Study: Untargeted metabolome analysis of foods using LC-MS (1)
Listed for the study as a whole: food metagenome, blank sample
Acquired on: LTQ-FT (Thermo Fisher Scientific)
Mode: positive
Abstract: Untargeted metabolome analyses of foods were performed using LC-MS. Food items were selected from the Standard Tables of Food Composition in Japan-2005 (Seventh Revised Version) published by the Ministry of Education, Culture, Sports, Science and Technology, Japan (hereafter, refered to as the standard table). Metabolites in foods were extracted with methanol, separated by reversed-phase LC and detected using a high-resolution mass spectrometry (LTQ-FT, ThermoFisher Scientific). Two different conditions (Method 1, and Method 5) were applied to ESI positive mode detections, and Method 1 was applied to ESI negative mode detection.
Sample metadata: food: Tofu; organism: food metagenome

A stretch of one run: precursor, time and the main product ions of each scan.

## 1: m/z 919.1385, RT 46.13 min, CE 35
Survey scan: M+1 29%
above 25% of base peak: [595.179 757.082]
5-25%: [594.449 756.006]
below 5%: [637.184]

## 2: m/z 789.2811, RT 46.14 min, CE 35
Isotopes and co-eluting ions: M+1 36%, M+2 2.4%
above 25% of base peak: [527.505 580.315 593.761 597.970 610.197 628.527 710.750 732.897 747.743 771.456 772.354 773.487 782.464]
5-25%: [765.865]

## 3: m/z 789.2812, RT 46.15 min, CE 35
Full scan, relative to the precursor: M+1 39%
above 25% of base peak: [433.046 634.344]
5-25%: [232.886 357.060 402.816 492.287 565.165 603.227 627.175 725.229 753.550 761.749 771.517 780.889]

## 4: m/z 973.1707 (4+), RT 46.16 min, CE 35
above 25% of base peak: [927.209 953.226 957.776 1206.598]
5-25%: [920.108 922.700 949.113 950.564 962.504 1185.702 1197.830 1207.406 1264.621 1265.505]

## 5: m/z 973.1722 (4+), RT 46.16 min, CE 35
above 25% of base peak: [927.317 957.816 1206.608 1207.497 1970.808]
5-25%: [948.970 950.400 951.240 952.862 953.544 1185.372 1264.563 1265.497 1993.474]

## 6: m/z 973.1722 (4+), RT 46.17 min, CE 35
above 25% of base peak: [927.055 957.652 1206.547]
5-25%: [911.171 922.751 948.639 950.512 953.062 962.226 1185.342 1207.249 1264.770 1916.476 1996.086]

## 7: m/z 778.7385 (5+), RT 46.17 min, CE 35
above 25% of base peak: [948.904 955.888]
5-25%: [931.159]
below 5%: [759.184 766.505 936.999]

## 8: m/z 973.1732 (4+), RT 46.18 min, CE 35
above 25% of base peak: [927.310 957.717 1185.545 1206.897]
5-25%: [911.119 920.435 946.560 949.086 950.544 953.334 962.202 1264.257 1265.068 1995.760]

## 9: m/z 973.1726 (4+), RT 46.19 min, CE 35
above 25% of base peak: [927.313 953.414 957.626 958.355 1206.600 1207.437]
5-25%: [911.289 922.649 948.757 950.592 1185.102 1185.977 1264.619 1265.318]

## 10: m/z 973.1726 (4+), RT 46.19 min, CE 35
above 25% of base peak: [927.249 957.675 1206.757]
5-25%: [911.203 920.227 922.650 948.896 950.630 953.220 962.254 1185.278 1264.628 1265.341 1982.955]

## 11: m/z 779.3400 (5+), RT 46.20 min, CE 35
above 25% of base peak: [948.971]
5-25%: [931.317 945.171 955.597 956.367]
below 5%: [760.859]

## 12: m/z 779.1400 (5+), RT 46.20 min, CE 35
above 25% of base peak: [948.928]
5-25%: [931.077 955.969]
below 5%: [944.361 945.328]

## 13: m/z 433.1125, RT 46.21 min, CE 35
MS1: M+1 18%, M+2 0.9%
above 25% of base peak: [271.096]

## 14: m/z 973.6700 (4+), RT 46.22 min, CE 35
above 25% of base peak: [927.349 957.777 1207.055]
5-25%: [932.931 948.871 950.578 953.063 1144.805 1185.657 1206.342 1264.634 1941.089 1978.280 1989.519]

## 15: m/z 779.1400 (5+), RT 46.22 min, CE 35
above 25% of base peak: [948.953 955.906]
5-25%: [759.116 766.442 931.216 944.479 945.275 948.331]

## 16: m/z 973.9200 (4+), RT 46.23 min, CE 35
above 25% of base peak: [927.393 957.686 958.319 1207.208]
5-25%: [911.151 948.761 950.473 953.267 955.489 962.259 1185.348 1206.364 1264.470 1265.468]

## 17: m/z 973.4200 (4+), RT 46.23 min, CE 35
above 25% of base peak: [927.059 953.149 957.667 1206.881]
5-25%: [911.403 922.569 948.853 950.695 954.680 1144.621 1185.600 1206.213 1264.645 1973.130]

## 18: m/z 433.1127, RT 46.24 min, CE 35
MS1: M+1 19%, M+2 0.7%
above 25% of base peak: [271.103]

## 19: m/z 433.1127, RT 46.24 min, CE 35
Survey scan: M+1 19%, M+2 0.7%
above 25% of base peak: [271.168 272.125]

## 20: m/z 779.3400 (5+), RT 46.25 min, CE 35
above 25% of base peak: [948.994 956.040]
5-25%: [759.286 766.582 931.179 945.469 948.340 1952.325]
below 5%: [905.336 941.644]

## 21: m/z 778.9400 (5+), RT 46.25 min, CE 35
above 25% of base peak: [948.793 955.772]
5-25%: [931.031 941.617 944.353 945.408]
below 5%: [759.282 766.227 936.785]

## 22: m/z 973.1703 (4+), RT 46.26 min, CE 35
above 25% of base peak: [927.084 927.912 950.945 957.614 958.302 1185.672 1206.896]
5-25%: [922.848 948.991 953.140 953.769 1207.796 1264.583 1265.585]

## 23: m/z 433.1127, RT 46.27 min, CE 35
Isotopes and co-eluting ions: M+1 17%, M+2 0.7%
above 25% of base peak: [271.074]

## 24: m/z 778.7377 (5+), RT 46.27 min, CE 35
above 25% of base peak: [948.994 956.011]
5-25%: [931.203 945.423]
below 5%: [760.776 905.455 936.885 944.411]

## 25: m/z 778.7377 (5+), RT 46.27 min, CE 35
above 25% of base peak: [948.791 955.876]
5-25%: [759.139 931.068 936.911 945.448 1992.021]
below 5%: [760.781 766.536]

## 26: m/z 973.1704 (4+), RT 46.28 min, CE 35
above 25% of base peak: [927.313 957.982 1206.692]
5-25%: [911.384 922.674 948.772 950.189 950.985 953.151 955.059 957.246 1185.679 1207.685 1264.712]

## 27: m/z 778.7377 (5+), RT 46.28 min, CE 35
above 25% of base peak: [949.094 956.038]
5-25%: [759.479 931.159 948.398]
below 5%: [945.162]

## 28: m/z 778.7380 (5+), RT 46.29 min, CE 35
above 25% of base peak: [948.810 955.805]
5-25%: [766.306 931.070 945.398]
below 5%: [936.904 944.369]

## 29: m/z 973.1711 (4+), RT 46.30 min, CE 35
above 25% of base peak: [927.350 957.997 1207.058]
5-25%: [911.245 920.091 949.014 950.713 953.365 957.111 1185.379 1186.153 1206.363 1207.880 1264.786]

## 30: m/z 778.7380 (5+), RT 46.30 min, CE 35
above 25% of base peak: [948.859 949.528]
5-25%: [759.294 760.710 766.404 931.353 937.109 945.122 945.780 955.679 956.461]
below 5%: [770.059]

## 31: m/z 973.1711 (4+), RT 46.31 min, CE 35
above 25% of base peak: [927.514 957.986 1207.133]
5-25%: [922.928 948.995 951.427 953.112 953.844 1185.569 1197.596 1206.519 1207.875 1265.340 1970.698]

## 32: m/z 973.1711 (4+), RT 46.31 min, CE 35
above 25% of base peak: [927.013 957.571 1206.849]
5-25%: [911.038 922.665 948.821 950.487 953.051 962.021 1185.268 1197.215 1206.242 1264.738 1969.285]

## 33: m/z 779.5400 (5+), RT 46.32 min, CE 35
above 25% of base peak: [949.118]
5-25%: [931.821 948.408 956.032 1968.573]
below 5%: [759.338 931.067 955.405 956.723 1938.061]

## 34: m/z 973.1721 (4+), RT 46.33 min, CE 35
above 25% of base peak: [927.009 957.571 1206.562]
5-25%: [911.293 922.414 948.773 950.523 953.154 954.595 1144.346 1184.781 1185.556 1264.578 1971.542]

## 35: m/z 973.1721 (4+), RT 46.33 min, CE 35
above 25% of base peak: [927.366 957.972 1206.680]
5-25%: [911.261 922.738 949.073 950.818 953.237 953.938 962.340 1185.418 1207.541 1264.745 1975.285]

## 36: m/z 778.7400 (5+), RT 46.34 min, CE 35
above 25% of base peak: [948.650 955.726]
5-25%: [759.033 766.301 930.939 944.213 945.118 1994.486]

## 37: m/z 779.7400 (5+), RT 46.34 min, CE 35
above 25% of base peak: [949.137]
5-25%: [759.524 931.309 945.430 955.772 956.579]
below 5%: [944.398]

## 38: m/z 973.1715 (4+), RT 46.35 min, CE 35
above 25% of base peak: [927.032 950.496 953.067 957.532 1206.739]
5-25%: [911.187 922.542 948.812 955.776 1176.143 1185.274 1197.082 1264.565 1874.303]

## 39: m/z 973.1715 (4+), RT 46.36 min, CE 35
above 25% of base peak: [927.367 958.031 1207.489]
5-25%: [911.445 922.841 949.078 950.976 953.281 956.225 962.403 1185.732 1206.559 1243.691 1264.951]

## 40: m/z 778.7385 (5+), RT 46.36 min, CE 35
above 25% of base peak: [948.705 955.741]
5-25%: [766.301 931.035 944.372 945.298]
below 5%: [759.128 936.758 941.570]

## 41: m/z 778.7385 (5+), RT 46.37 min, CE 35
above 25% of base peak: [948.624 949.338]
5-25%: [766.572 931.240 937.289 944.585 945.345 955.528 956.421]
below 5%: [759.153 760.787]

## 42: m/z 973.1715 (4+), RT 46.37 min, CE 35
above 25% of base peak: [927.655 958.203 1207.276]
5-25%: [911.422 923.072 949.181 951.113 953.487 954.092 955.222 957.596 962.640 1185.861 1265.113]

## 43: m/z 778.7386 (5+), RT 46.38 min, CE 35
above 25% of base peak: [948.700 955.750]
5-25%: [766.326 930.996 944.421 945.233 1983.110 1996.423]
below 5%: [760.591 905.626 936.733 941.646]

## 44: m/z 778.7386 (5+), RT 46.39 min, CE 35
above 25% of base peak: [949.138]
5-25%: [931.158 945.189 948.434 955.857 956.582]

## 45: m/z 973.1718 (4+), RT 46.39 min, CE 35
above 25% of base peak: [927.765 958.223 1207.025]
5-25%: [911.555 922.937 927.124 949.269 950.972 953.460 1186.059 1207.736 1265.215 1274.473 1947.913]

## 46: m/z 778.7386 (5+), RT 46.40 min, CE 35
above 25% of base peak: [949.263 956.247]
5-25%: [931.401 948.528]
below 5%: [766.543 944.548 945.473]

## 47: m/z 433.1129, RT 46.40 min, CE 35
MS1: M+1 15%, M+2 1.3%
above 25% of base peak: [271.120 272.115]

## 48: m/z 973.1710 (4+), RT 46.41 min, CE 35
above 25% of base peak: [927.575 953.583 958.130 1207.295]
5-25%: [911.600 923.115 949.396 950.798 951.399 955.024 962.771 1185.881 1265.074 1981.920]

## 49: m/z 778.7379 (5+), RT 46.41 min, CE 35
above 25% of base peak: [949.233]
5-25%: [931.092 931.746 945.550 948.615 955.803 956.461]
below 5%: [760.908 944.678]

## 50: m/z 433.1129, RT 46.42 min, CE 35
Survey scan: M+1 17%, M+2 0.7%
above 25% of base peak: [271.122 272.119]

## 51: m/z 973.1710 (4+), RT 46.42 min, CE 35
above 25% of base peak: [927.879 958.440 1207.527]
5-25%: [911.874 944.920 949.650 951.337 954.048 955.699 962.962 1186.559 1201.679 1208.327 1265.838]

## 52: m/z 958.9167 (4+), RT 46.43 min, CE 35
above 25% of base peak: [896.722 913.021 936.451 943.210 943.866 1185.337 1206.455 1207.246 1245.801]
5-25%: [934.427 939.115 1197.225 1986.340 1994.304]

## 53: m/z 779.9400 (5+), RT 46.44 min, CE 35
above 25% of base peak: [948.837 949.546 956.319]
5-25%: [759.524 760.631 766.770 931.304 944.531 945.437 955.644 1960.327]
below 5%: [770.235 936.986 942.221]

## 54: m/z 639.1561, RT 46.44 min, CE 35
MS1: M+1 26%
above 25% of base peak: [207.009 297.142 339.100 378.698 433.154 441.221 477.169 485.927 575.497 593.127 607.094 615.315 620.917 621.519]

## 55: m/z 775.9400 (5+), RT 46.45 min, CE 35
above 25% of base peak: [761.007 867.081 901.183 902.187 927.109 932.863 936.970 944.874 1122.622 1979.467 1993.192]
5-25%: [859.945 951.178 1962.058]

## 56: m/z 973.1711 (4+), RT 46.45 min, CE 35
above 25% of base peak: [928.106 953.959 958.436 1207.826]
5-25%: [911.843 923.516 927.364 949.438 950.153 951.300 951.976 1186.148 1265.563 1266.182]

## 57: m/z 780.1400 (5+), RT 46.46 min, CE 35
above 25% of base peak: [949.337]
5-25%: [931.793 945.819 956.214]
below 5%: [759.628 760.785 956.964]

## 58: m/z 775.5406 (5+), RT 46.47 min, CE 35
above 25% of base peak: [867.107 901.345 902.354 927.127 932.821 936.949 944.884 951.704]
5-25%: [760.840 860.025 884.494 894.299 1122.602 1954.359]

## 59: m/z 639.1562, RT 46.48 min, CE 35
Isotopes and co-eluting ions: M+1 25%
above 25% of base peak: [207.102 296.978 314.211 423.160 441.163 477.219 620.955 627.154]
5-25%: [312.277 538.365 574.352 592.071 609.051 616.826]

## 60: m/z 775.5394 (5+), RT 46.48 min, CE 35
above 25% of base peak: [760.843 860.008 866.951 901.284 902.324 927.046 932.664 936.885 940.500 944.744 950.801 951.748 1122.391 1968.680]

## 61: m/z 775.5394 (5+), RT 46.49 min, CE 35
above 25% of base peak: [760.910 860.040 867.102 901.527 902.529 927.223 932.978 937.222 944.734 945.345 952.036 1122.543]
5-25%: [756.032 951.084]

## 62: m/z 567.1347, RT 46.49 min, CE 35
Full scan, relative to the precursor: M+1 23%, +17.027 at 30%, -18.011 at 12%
above 25% of base peak: [437.073 548.307 549.230]
5-25%: [177.014 181.114 286.919 287.992 372.921 405.967 415.291 433.825 492.252 531.078 541.665]

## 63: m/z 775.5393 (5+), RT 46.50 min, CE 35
above 25% of base peak: [761.010 860.105 867.098 901.398 927.114 932.827 936.977 944.994 951.711 1998.026 1999.577]
5-25%: [902.664 1122.463 1969.660]

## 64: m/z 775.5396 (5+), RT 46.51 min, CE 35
above 25% of base peak: [760.846 860.062 867.305 901.471 902.550 927.092 932.806 936.879 944.919 951.859 1122.519]
5-25%: [866.668 927.800 1984.060]

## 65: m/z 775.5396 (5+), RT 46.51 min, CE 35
above 25% of base peak: [761.154 867.039 901.260 926.836 932.759 936.992 944.848 951.916 1122.617 1930.560 1976.699 1979.072 1994.849]
5-25%: [902.344]

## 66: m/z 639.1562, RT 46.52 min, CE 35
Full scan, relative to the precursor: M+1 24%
above 25% of base peak: [207.164 297.076 423.189 441.151 477.139 485.701 560.953 578.748 611.301 615.012 620.694 621.809]
5-25%: [356.880 597.795]

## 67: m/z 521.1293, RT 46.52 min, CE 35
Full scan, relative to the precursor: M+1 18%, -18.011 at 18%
above 25% of base peak: [485.150 503.102]
5-25%: [273.149 297.089 315.054 381.199]
below 5%: [339.204 383.031]

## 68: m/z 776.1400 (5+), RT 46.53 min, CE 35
above 25% of base peak: [761.001 859.997 867.217 901.492 926.781 927.431 932.606 933.225 937.025 944.715 945.383 1122.981]
5-25%: [894.393 902.668]

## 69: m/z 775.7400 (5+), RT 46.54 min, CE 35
above 25% of base peak: [866.940 901.296 902.414 927.044 932.798 936.841 944.853 1122.693 1973.302 1976.737]
5-25%: [760.738 860.000 950.783 951.848]

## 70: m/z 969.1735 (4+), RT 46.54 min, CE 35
above 25% of base peak: [1201.136 1201.837]
5-25%: [918.672 923.109 923.766 939.707 946.637 953.242 1191.635 1192.286 1195.519 1963.711 1968.697 1983.583]

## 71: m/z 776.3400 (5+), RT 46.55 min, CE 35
above 25% of base peak: [760.904 860.019 867.408 901.207 902.176 927.281 932.960 936.849 937.539 944.993 951.666 1122.559]
5-25%: [860.823 866.730]

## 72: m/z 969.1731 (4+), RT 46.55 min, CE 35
above 25% of base peak: [1201.086 1201.749 1202.442 1998.832]
5-25%: [918.972 923.153 946.286 947.148 951.035 1139.332 1191.977 1192.626 1195.590 1987.717]

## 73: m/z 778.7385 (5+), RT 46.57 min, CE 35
above 25% of base peak: [948.938 956.028]
5-25%: [931.250 937.019 944.788 945.689 955.419 1954.852]
below 5%: [759.292 766.594 1970.873]

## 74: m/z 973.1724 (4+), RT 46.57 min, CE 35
above 25% of base peak: [927.219 957.785 1206.641]
5-25%: [911.230 922.366 946.430 948.644 950.747 953.137 1185.277 1198.023 1207.485 1264.739 1972.192]

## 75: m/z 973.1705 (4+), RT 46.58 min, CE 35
above 25% of base peak: [927.192 957.764 1207.312]
5-25%: [911.185 920.368 948.835 950.689 953.200 955.262 962.131 1185.610 1206.472 1970.025 1983.573]

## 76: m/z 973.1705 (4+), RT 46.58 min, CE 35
above 25% of base peak: [927.113 953.147 957.675 1185.389 1206.776]
5-25%: [911.082 948.950 950.528 954.863 955.975 962.338 1144.973 1243.338 1264.670]

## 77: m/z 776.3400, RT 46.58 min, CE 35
above 25% of base peak: [393.278 411.300 750.494 756.131 756.742 757.599 760.814 761.787 763.278 766.697]
5-25%: [732.862 740.670 749.596 755.357]

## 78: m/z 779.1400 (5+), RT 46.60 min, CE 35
above 25% of base peak: [948.899]
5-25%: [931.188 945.428 955.932]
below 5%: [770.121 936.860 1968.356]

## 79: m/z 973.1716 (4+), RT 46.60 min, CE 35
above 25% of base peak: [927.347 953.252 957.781 1206.671]
5-25%: [911.113 922.337 926.525 948.844 950.393 951.071 962.068 1185.307 1186.091 1207.360]

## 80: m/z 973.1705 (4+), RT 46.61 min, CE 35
above 25% of base peak: [927.593 957.819 1207.230 1978.709]
5-25%: [926.917 949.147 950.759 953.042 953.749 962.290 1185.345 1206.323 1264.661 1988.813]

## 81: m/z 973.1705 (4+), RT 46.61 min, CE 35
above 25% of base peak: [927.196 953.311 957.699 1206.593 1995.549]
5-25%: [911.041 949.026 950.859 1185.218 1264.757 1883.569 1908.351 1937.410 1986.689]

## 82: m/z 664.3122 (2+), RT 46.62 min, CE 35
above 25% of base peak: [614.158 632.278 646.238 754.024 755.434]
5-25%: [428.394 502.143 604.388 631.674 637.488 647.699 719.518 841.175 919.565]

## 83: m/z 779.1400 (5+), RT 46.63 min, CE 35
above 25% of base peak: [948.856]
5-25%: [931.030 945.335 955.295 955.998 1926.528]
below 5%: [758.955 760.890 766.422 944.331]

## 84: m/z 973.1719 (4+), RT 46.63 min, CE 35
above 25% of base peak: [927.232 957.788 1206.529]
5-25%: [923.053 948.852 950.206 951.002 953.106 955.058 1185.846 1207.356 1264.947 1912.915 1973.928]

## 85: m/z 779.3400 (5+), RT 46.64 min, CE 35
above 25% of base peak: [948.989 955.976]
5-25%: [766.620 931.297 937.078 941.169 944.818 1964.902]
below 5%: [759.009 760.584 1976.395 1981.509]

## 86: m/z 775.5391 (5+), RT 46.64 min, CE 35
above 25% of base peak: [760.894 867.022 867.703 901.134 902.122 927.437 932.766 936.784 945.156 951.843 1122.538 1925.281 1966.620 1984.393]

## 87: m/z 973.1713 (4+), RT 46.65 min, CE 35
above 25% of base peak: [927.073 957.634 1206.855 1986.086]
5-25%: [911.087 948.653 950.555 953.158 1185.271 1206.138 1264.720 1853.698 1983.200 1995.548]

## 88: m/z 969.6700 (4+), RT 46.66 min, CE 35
above 25% of base peak: [1201.330 1202.016]
5-25%: [918.917 923.246 944.808 946.403 950.611 1139.217 1186.553 1192.068 1195.506 1259.366 1938.730 1993.475]

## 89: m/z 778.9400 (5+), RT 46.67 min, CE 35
above 25% of base peak: [948.837 955.691]
5-25%: [931.105 944.549 945.449 956.366 1993.040]
below 5%: [760.824]

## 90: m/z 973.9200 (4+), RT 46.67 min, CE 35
above 25% of base peak: [927.338 957.761]
5-25%: [947.010 949.205 950.777 953.022 953.837 1185.283 1206.408 1207.031 1207.676 1265.226 1981.889 1999.179]

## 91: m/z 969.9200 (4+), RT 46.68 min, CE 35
above 25% of base peak: [1201.130 1202.025]
5-25%: [901.820 918.726 923.184 946.530 950.842 1139.274 1155.745 1186.685 1192.381 1195.472 1259.401 1891.401]
